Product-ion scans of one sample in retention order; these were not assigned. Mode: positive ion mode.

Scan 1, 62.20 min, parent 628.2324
221.0537   16%, 222.0722   12%, 223.0387   24%, 224.0425   7%, 295.0851   12%, 296.1016   11%, 297.0868   31%, 298.0850   11%, 299.0794   10%, 341.3242   26%, 370.1592   9%, 371.1644   27%, 372.1485   15%, 373.1435   19%, 445.1837   7%, 447.1509   10%, 609.6761   7%, 611.0743   100%

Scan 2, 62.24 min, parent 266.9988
223.9782   21%, 224.9788   100%

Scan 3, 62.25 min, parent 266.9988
109.0621   8%, 111.9233   10%, 123.1310   15%, 137.1485   12%, 167.1581   7%, 169.1071   53%, 182.1738   17%, 183.1287   12%, 193.1110   14%, 206.0825   8%, 207.0811   7%, 209.1552   21%, 211.1480   27%, 221.2583   16%, 225.2074   17%, 231.1627   24%, 248.1606   30%, 249.2474   100%

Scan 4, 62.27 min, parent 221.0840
73.0614   100%, 91.0605   11%, 109.0688   13%, 111.1495   16%, 117.0445   21%, 123.0899   10%, 143.0651   8%, 151.1721   18%, 153.1907   9%, 159.2010   10%, 160.1388   11%, 163.1665   18%, 175.1143   28%, 177.1971   11%, 178.1785   14%, 204.2472   14%, 205.1983   14%, 206.9706   11%

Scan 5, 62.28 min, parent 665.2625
340.4184   2%, 342.3422   14%, 343.2970   21%, 344.3679   11%, 363.4410   4%, 552.4990   7%, 553.4361   10%, 566.6328   4%, 604.5734   2%, 607.6151   5%, 608.5329   34%, 609.4849   100%, 617.8449   3%, 620.8203   3%, 630.6863   13%, 646.8454   13%, 647.7960   22%, 648.6657   61%

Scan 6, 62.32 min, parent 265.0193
222.9767   37%, 223.9780   28%, 224.9793   4%, 265.0198   100%

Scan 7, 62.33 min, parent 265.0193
81.1107   4%, 95.1109   10%, 109.0805   4%, 123.0586   7%, 132.1453   19%, 134.1179   6%, 137.1243   5%, 151.1497   14%, 153.0755   5%, 177.2134   4%, 181.0766   3%, 205.0643   5%, 206.1775   8%, 207.1912   9%, 219.1900   12%, 223.1174   4%, 246.2498   3%, 247.2027   100%

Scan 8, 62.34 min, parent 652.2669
458.5599   3%, 482.5122   18%, 522.5364   7%, 547.6798   4%, 595.5991   7%, 596.4945   4%, 606.7156   3%, 616.6417   10%, 633.7202   22%, 634.7288   100%, 635.6434   16%

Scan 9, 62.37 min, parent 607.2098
151.1469   3%, 265.2617   5%, 266.2507   7%, 267.2829   3%, 341.4189   2%, 495.3298   12%, 532.7220   2%, 533.5762   2%, 547.6689   3%, 549.5120   3%, 551.4006   100%, 570.7350   4%, 588.7271   25%, 589.6722   17%

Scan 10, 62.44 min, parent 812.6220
184.0627   38%, 627.7429   3%, 628.7127   16%, 629.7026   5%, 751.8663   13%, 752.7219   100%, 753.6777   31%, 793.8442   3%, 794.8243   2%

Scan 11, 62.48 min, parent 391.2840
71.0307   11%, 113.0238   27%, 148.9401   99%, 166.9733   22%, 261.1255   18%, 279.0937   100%, 373.3607   4%

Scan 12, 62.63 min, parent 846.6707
184.0405   30%, 464.5046   2%, 578.5604   2%, 661.8331   100%, 663.7065   5%, 684.7787   3%, 704.2278   3%, 705.7925   13%, 723.7543   3%, 786.7094   8%, 787.7014   60%, 788.7712   17%, 803.7153   17%, 828.8889   10%

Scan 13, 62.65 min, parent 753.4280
361.3126   15%, 362.3090   14%, 364.3792   10%, 365.4009   5%, 389.3433   5%, 392.3278   67%, 393.3425   42%, 414.3842   12%, 612.7877   9%, 627.6934   10%, 628.6510   100%, 629.6827   46%, 693.5038   5%, 694.6964   8%, 709.6173   76%, 710.6240   46%, 734.6130   10%, 735.6905   23%

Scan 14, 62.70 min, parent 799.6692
184.0114   100%, 185.0452   3%, 657.5777   3%, 658.7195   10%, 739.6711   4%, 740.6517   2%, 781.7993   20%

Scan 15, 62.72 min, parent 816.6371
183.9988   100%, 184.9729   29%, 185.9978   9%, 631.7474   16%, 675.5391   2%, 757.5919   27%, 759.6188   2%, 773.7310   4%, 798.9090   8%

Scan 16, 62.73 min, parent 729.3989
184.0798   17%, 342.0387   10%, 343.1740   14%, 351.4084   24%, 390.3466   26%, 391.3779   30%, 392.3116   16%, 579.7549   8%, 587.7458   8%, 612.7556   9%, 631.6122   8%, 669.6387   42%, 670.6331   14%, 671.7989   9%, 685.5019   18%, 711.1709   32%, 712.2631   100%, 720.3316   11%

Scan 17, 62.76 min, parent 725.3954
333.3534   31%, 340.0295   27%, 351.3918   100%, 706.6702   3%, 708.3087   54%

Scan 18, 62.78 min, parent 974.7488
614.9006   3%, 632.7728   67%, 650.8037   12%, 794.9172   3%, 812.6790   4%, 956.8969   100%, 957.7570   2%

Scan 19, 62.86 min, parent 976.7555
632.7234   12%, 633.7848   18%, 634.7543   41%, 652.0347   4%, 652.8127   10%, 814.7065   4%, 916.9556   2%, 958.8398   100%

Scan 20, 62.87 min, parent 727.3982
340.1134   31%, 341.1080   18%, 342.1530   24%, 351.4056   100%, 454.5482   7%, 552.4266   15%, 586.6688   9%, 596.9803   13%, 603.6547   21%, 667.7886   12%, 668.6915   40%, 669.9089   13%, 675.4329   11%, 684.7207   7%, 691.6684   8%, 708.9362   23%, 709.8315   65%, 710.5694   96%

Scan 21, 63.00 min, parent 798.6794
184.0719   85%, 185.0999   13%, 186.1255   4%, 591.8165   3%, 613.6647   4%, 615.7184   3%, 618.7811   26%, 636.6517   6%, 643.6324   3%, 656.7369   5%, 657.7316   70%, 737.8941   3%, 738.7427   10%, 739.6827   30%, 754.7515   5%, 755.6818   9%, 780.8211   100%, 781.8807   3%

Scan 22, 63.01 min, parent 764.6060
124.9997   6%, 184.0733   100%, 185.0770   22%, 186.0775   10%

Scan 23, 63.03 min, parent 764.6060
183.9773   100%, 184.9957   31%, 186.0057   11%, 623.7035   2%, 639.7313   3%

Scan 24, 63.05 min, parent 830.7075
184.0437   5%, 645.6865   6%, 647.6288   3%, 668.7567   100%, 689.8222   4%, 771.5588   32%, 772.8137   2%, 787.7020   12%, 812.8677   5%

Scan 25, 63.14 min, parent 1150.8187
523.7190   16%, 547.5211   25%, 548.4245   84%, 566.6378   24%, 643.8120   18%, 662.0417   14%, 664.5394   22%, 762.7211   19%, 769.2227   16%, 808.8857   21%, 865.0459   16%, 970.7193   17%, 1032.7242   17%, 1054.6786   29%, 1091.0945   19%, 1133.0775   100%, 1134.0071   53%, 1134.6675   15%

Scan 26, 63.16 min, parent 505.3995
123.1309   6%, 139.1083   6%, 151.1312   6%, 165.1063   12%, 283.3302   7%, 319.3357   6%, 351.4246   5%, 378.7404   5%, 379.4008   5%, 407.4034   5%, 445.5385   9%, 446.3533   5%, 447.4528   9%, 449.4124   7%, 486.7600   9%, 487.5589   100%, 488.5677   33%, 496.7873   8%

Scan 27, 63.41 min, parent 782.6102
184.0184   4%, 364.2920   2%, 391.4343   38%, 392.3343   100%, 393.3209   3%, 420.3560   7%, 599.6057   8%, 641.6937   18%, 722.8511   5%, 723.6038   47%, 764.7003   15%

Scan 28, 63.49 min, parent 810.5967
124.9998   3%, 146.9819   76%, 184.0735   100%, 467.2535   5%, 605.5507   41%, 606.5540   4%, 627.5318   67%, 628.5368   7%, 751.5239   22%, 752.5306   2%, 810.5983   9%

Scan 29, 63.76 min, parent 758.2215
147.0656   12%, 149.0449   73%, 167.0555   13%, 184.0734   31%, 221.0844   50%, 225.0431   35%, 239.0951   20%, 281.0512   100%, 285.0096   16%, 299.0618   94%, 326.9661   10%, 341.0178   69%, 344.9766   20%, 355.0702   52%, 359.0286   72%, 415.0369   66%, 429.0886   20%, 475.0038   8%

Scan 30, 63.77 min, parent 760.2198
149.0448   15%, 184.0733   100%, 221.0844   11%, 225.0430   7%, 281.0510   19%, 282.0514   7%, 283.0482   8%, 299.0616   18%, 300.0618   7%, 301.0591   8%, 341.0174   10%, 343.0154   7%, 355.0702   10%, 357.0672   7%, 359.0286   10%, 361.0259   7%, 415.0367   9%, 417.0350   12%

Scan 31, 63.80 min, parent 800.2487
184.0283   100%, 184.8897   6%, 659.8213   29%, 740.6350   2%, 781.8115   16%, 782.8920   6%

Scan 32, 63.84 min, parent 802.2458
183.9788   100%, 185.0156   11%, 186.0544   2%, 461.3113   3%, 489.3516   3%, 490.4429   3%, 659.7900   6%, 660.6953   48%, 661.7409   15%, 741.8207   2%, 742.7957   4%, 759.6884   8%, 783.9427   8%, 784.8681   6%

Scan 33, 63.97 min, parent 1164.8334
538.3788   15%, 558.6727   14%, 560.5337   10%, 566.9662   12%, 604.5082   20%, 660.8382   26%, 678.7416   11%, 694.2484   10%, 705.7547   17%, 730.9597   10%, 765.9822   18%, 795.7430   15%, 940.7000   10%, 1076.6771   13%, 1105.6119   9%, 1108.9901   9%, 1129.0983   10%, 1146.9696   100%

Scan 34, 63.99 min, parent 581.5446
137.0540   4%, 151.0897   4%, 239.1765   24%, 240.1984   16%, 249.3094   3%, 257.2176   5%, 267.2115   16%, 268.2400   15%, 269.3261   4%, 296.3175   4%, 313.2660   63%, 562.8041   11%, 563.6100   100%

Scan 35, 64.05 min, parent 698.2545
147.0658   9%, 149.0450   54%, 167.0556   10%, 207.0326   14%, 209.0119   5%, 221.0846   100%, 225.0432   76%, 227.0224   2%, 239.0952   40%, 281.0514   40%, 285.0099   3%, 295.1033   28%, 299.0620   37%, 313.1140   4%, 341.0178   2%, 355.0706   10%, 359.0286   2%, 369.1222   11%

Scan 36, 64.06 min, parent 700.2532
149.0450   65%, 151.0416   12%, 207.0326   14%, 221.0846   100%, 222.0852   29%, 223.0813   32%, 225.0432   73%, 226.0433   20%, 227.0393   23%, 239.0952   41%, 241.0919   13%, 281.0513   31%, 282.0521   13%, 283.0486   19%, 295.1033   26%, 297.1009   17%, 299.0620   28%, 301.0592   18%

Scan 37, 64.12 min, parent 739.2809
370.4352   100%, 608.7654   3%, 721.5132   6%

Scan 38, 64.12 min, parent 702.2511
149.0448   89%, 151.0415   34%, 221.0843   100%, 222.0850   53%, 223.0809   86%, 225.0429   75%, 226.0429   34%, 227.0392   65%, 239.0949   43%, 240.0956   22%, 241.0914   39%, 281.0512   28%, 282.0518   18%, 283.0479   35%, 295.1035   19%, 297.1003   37%, 299.0617   20%, 301.0585   38%

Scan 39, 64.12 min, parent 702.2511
221.0663   41%, 222.0863   23%, 223.0709   41%, 225.0815   15%, 295.1351   32%, 296.1533   29%, 297.1290   59%, 298.1136   21%, 299.1005   19%, 369.1973   23%, 370.2074   27%, 371.1765   77%, 372.1926   38%, 373.1647   36%, 445.2279   20%, 683.6690   14%, 684.7022   30%, 685.3391   100%

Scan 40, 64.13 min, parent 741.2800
291.1677   14%, 427.4483   15%, 517.7558   12%, 575.0768   12%, 600.7286   26%, 610.8150   16%, 624.9136   20%, 629.8432   11%, 681.6031   82%, 682.6094   58%, 685.8483   11%, 695.5689   29%, 696.6107   18%, 705.8627   16%, 722.9161   31%, 723.7823   100%, 732.1877   11%, 733.2415   11%

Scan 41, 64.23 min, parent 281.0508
123.1100   9%, 137.1769   8%, 149.1530   7%, 153.1389   9%, 179.1417   11%, 197.1502   6%, 210.1671   7%, 211.1983   9%, 220.2406   7%, 221.1841   18%, 222.0628   9%, 225.1187   15%, 239.1139   13%, 245.1481   9%, 253.2286   7%, 263.2792   100%, 267.0601   29%, 268.1096   9%

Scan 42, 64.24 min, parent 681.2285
327.3813   8%, 383.3772   18%, 569.6416   15%, 575.7746   16%, 576.6619   9%, 594.7957   12%, 605.7688   9%, 620.8662   7%, 621.7689   11%, 622.9807   21%, 623.8947   34%, 625.6271   99%, 645.7691   8%, 652.9542   7%, 662.8842   100%, 663.7657   76%, 664.8036   16%, 672.9203   7%

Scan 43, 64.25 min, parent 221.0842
73.0512   66%, 81.1051   9%, 88.0884   12%, 109.0315   6%, 155.1473   6%, 161.1215   4%, 163.1746   40%, 165.0560   19%, 174.9199   14%, 177.0513   10%, 193.1625   14%, 203.2470   100%, 204.1859   10%, 205.1446   17%, 206.1085   15%, 207.1067   36%

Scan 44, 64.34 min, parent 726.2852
352.3893   13%, 364.3090   19%, 453.5027   14%, 579.7131   19%, 594.6597   30%, 601.6009   60%, 602.6498   23%, 608.7947   10%, 627.7185   14%, 628.7125   11%, 644.7384   38%, 666.5576   100%, 667.5887   55%, 669.6376   38%, 670.6533   38%, 707.7419   83%, 708.7777   58%, 709.6848   14%

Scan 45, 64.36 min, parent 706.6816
183.9922   100%, 407.3642   7%, 409.4804   12%, 454.3390   5%, 565.6202   25%, 579.4507   14%, 580.5121   51%, 601.6508   7%, 630.8104   30%, 646.6519   5%, 648.6874   52%, 649.6176   5%, 650.6542   6%, 660.6598   6%, 671.8647   7%, 687.8666   5%, 688.7420   45%, 689.6514   24%

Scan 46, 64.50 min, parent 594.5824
267.2328   4%, 282.3466   7%, 295.3459   5%, 310.3706   100%, 311.3011   3%, 328.4071   37%, 534.7333   4%, 559.7519   4%, 576.7355   57%, 577.7169   17%

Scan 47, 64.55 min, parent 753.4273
340.0379   23%, 361.4335   36%, 378.1929   3%, 379.4080   100%, 735.8931   10%, 736.5867   25%

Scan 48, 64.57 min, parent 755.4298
340.0255   22%, 341.0042   10%, 342.0008   19%, 361.3960   35%, 362.4411   15%, 363.4101   27%, 378.2803   5%, 379.3753   100%, 380.4062   57%, 381.4117   66%, 614.7692   3%, 695.5844   11%, 696.5709   5%, 711.7117   5%, 735.4570   3%, 736.8181   12%, 737.8672   30%, 738.5022   57%

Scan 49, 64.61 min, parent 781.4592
120.9661   12%, 121.1021   5%, 146.9818   35%, 164.0080   20%, 184.0732   100%, 185.0765   9%, 389.3050   21%, 390.3096   19%, 404.3058   11%, 413.3097   10%, 413.8122   7%, 575.5013   8%, 576.5092   6%, 597.4828   13%, 598.4984   15%, 639.5832   6%, 737.5417   12%, 738.5526   12%

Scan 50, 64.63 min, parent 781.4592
183.9980   24%, 389.3218   41%, 390.3557   20%, 392.3419   100%, 393.3240   45%, 413.4996   19%, 420.3461   25%, 421.4540   15%, 597.5349   14%, 598.6483   13%, 639.7635   13%, 640.7537   21%, 721.5958   87%, 722.5981   79%, 737.5966   69%, 738.7704   32%, 762.6658   22%, 763.7375   36%

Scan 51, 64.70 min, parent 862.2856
146.9817   33%, 184.0733   78%, 185.0775   2%, 223.0637   4%, 225.0427   3%, 237.0792   100%, 299.0636   2%, 311.0999   5%, 481.9557   2%, 483.9449   17%, 657.5792   12%, 678.6164   50%, 679.5497   24%, 679.6422   13%, 802.6112   13%, 803.5367   4%, 803.6478   2%

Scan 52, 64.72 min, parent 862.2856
184.0548   6%, 207.0434   4%, 223.0844   3%, 237.0168   51%, 311.1383   9%, 355.0921   5%, 371.0790   4%, 385.1794   3%, 445.1894   3%, 459.2784   4%, 484.0001   7%, 678.8449   5%, 679.6894   16%, 801.7615   4%, 802.7248   84%, 803.7032   100%, 843.8951   5%, 844.8291   3%

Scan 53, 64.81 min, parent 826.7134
183.9953   40%, 184.9845   6%, 643.6501   3%, 646.8425   12%, 664.7613   3%, 685.7355   100%, 766.6440   5%, 767.6243   49%, 768.6904   4%, 796.8963   3%, 808.8192   57%

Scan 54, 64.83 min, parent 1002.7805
225.0567   3%, 267.0059   10%, 309.2150   3%, 425.3450   4%, 509.7359   3%, 544.4550   3%, 660.8857   40%, 694.9829   5%, 746.4168   4%, 759.4510   4%, 822.8714   3%, 871.3669   3%, 883.9875   3%, 889.5980   5%, 940.0195   6%, 943.0642   12%, 984.9248   100%, 985.9617   7%

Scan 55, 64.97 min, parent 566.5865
239.2064   2%, 267.2371   100%, 295.2946   3%, 300.3219   17%, 548.6513   5%, 549.5585   2%

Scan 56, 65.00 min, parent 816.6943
183.9745   100%, 184.9801   28%, 185.9768   10%, 631.6385   6%, 675.7902   3%, 757.4572   9%, 798.7596   24%

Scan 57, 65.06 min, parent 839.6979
183.9862   100%, 185.0376   3%, 654.7114   4%, 659.7912   4%, 677.7879   2%, 762.5937   7%, 779.6731   7%, 780.6864   26%, 792.5687   16%, 821.7234   29%

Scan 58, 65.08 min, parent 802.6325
183.9763   100%, 184.9354   3%, 661.6988   81%, 678.7727   12%, 679.7123   2%, 742.7213   4%, 743.7065   3%, 759.6873   6%, 783.8892   3%, 784.8123   6%

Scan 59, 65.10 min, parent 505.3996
122.9686   44%, 137.0694   63%, 151.1407   68%, 165.1450   27%, 193.1582   44%, 207.2304   30%, 235.2781   31%, 281.2596   35%, 283.2138   22%, 345.3553   25%, 361.3509   56%, 393.2490   27%, 445.4366   44%, 446.3906   48%, 447.3784   50%, 469.6503   60%, 486.7567   49%, 488.5291   100%

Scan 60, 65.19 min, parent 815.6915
184.0266   100%, 184.9996   16%, 185.9865   5%, 797.7600   21%

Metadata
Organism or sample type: Homo sapiens
MS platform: LTQ Orbitrap Velos
Preparation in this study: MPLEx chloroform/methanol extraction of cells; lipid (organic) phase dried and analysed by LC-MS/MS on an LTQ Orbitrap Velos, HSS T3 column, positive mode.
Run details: time: 0 h; method: lipidomics LC-MS/MS, positive mode, HSS T3, LTQ Orbitrap Velos; material: primary lung fibroblasts; treatment: mock infection (no virus)
Study: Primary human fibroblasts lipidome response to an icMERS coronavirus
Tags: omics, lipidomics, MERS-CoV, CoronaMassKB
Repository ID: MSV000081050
